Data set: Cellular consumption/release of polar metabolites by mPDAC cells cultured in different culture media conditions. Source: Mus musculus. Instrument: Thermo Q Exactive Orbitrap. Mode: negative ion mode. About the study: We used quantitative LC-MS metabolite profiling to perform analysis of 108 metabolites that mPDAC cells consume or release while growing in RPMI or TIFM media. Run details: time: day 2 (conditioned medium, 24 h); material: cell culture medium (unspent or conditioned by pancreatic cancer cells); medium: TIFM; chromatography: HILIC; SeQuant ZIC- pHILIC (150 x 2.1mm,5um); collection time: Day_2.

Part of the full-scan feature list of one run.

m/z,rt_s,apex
125.901,687,3.7e4
237.873,687,3.5e4
97.521,687,3.5e4
117.436,687,3.4e4
82.637,687,3.1e4
73.602,687,3.1e4
201.636,687,3.1e4
87.592,687,3.1e4
90.031,687,3.0e4
86.409,687,2.7e4
94.773,687,2.5e4
267.038,688,2.0e5
137.023,688,1.8e5
159.474,688,1.2e5
308.994,688,1.0e5
159.535,688,7.7e4
534.808,688,7.1e4
662.398,688,6.5e4
294.402,688,6.1e4
271.051,688,6.0e4
352.917,688,5.9e4
159.417,688,5.8e4
360.118,688,5.2e4
365.015,688,5.2e4
221.008,688,5.1e4
753.671,688,5.0e4
128.692,688,4.8e4
411.494,688,4.5e4
256.238,688,4.3e4
162.540,688,4.3e4
232.614,688,3.9e4
192.244,688,3.8e4
115.603,688,3.7e4
111.021,688,3.7e4
436.949,688,3.7e4
158.589,688,3.4e4
264.922,688,3.3e4
81.197,688,3.0e4
74.025,688,3.0e4
115.969,688,2.9e4
78.090,688,2.7e4
79.106,688,2.5e4
74.218,688,2.3e4
116.008,689,1.9e5
637.901,689,8.6e4
434.867,689,7.6e4
393.047,689,4.7e4
165.602,689,4.6e4
586.766,689,4.4e4
113.226,689,4.4e4
638.234,689,3.3e4
287.176,689,3.3e4
108.137,689,3.0e4
211.733,689,2.8e4
133.037,690,1.7e5
454.980,690,8.5e4
532.844,690,5.8e4
290.039,690,4.6e4
312.985,690,4.2e4
245.160,690,3.6e4
104.004,690,3.4e4
74.203,690,3.3e4
118.052,690,3.2e4
85.251,690,2.9e4
75.477,690,2.5e4
115.964,691,3.7e4
395.752,691,3.0e4
261.002,691,2.9e4
352.893,693,2.5e5
387.013,693,1.8e5
320.070,693,1.1e5
394.849,693,1.0e5
299.017,693,7.8e4
315.960,693,7.3e4
396.995,693,3.8e4
386.948,693,3.7e4
326.992,693,3.4e4
237.990,693,3.1e4
464.135,693,2.6e4
109.795,693,2.4e4
285.021,694,8.8e4
183.056,694,6.1e4
325.079,694,4.6e4
454.842,694,3.9e4
378.889,694,3.7e4
367.108,694,2.3e4
308.971,695,2.0e5
283.032,695,6.5e4
336.890,695,6.3e4
296.059,695,5.9e4
174.042,695,3.9e4
205.054,695,3.3e4
156.937,695,3.3e4
119.313,695,2.5e4
272.949,696,1.7e5
236.904,696,1.3e5
355.013,696,9.7e4
165.021,696,6.7e4
222.064,696,4.1e4
197.897,696,3.7e4
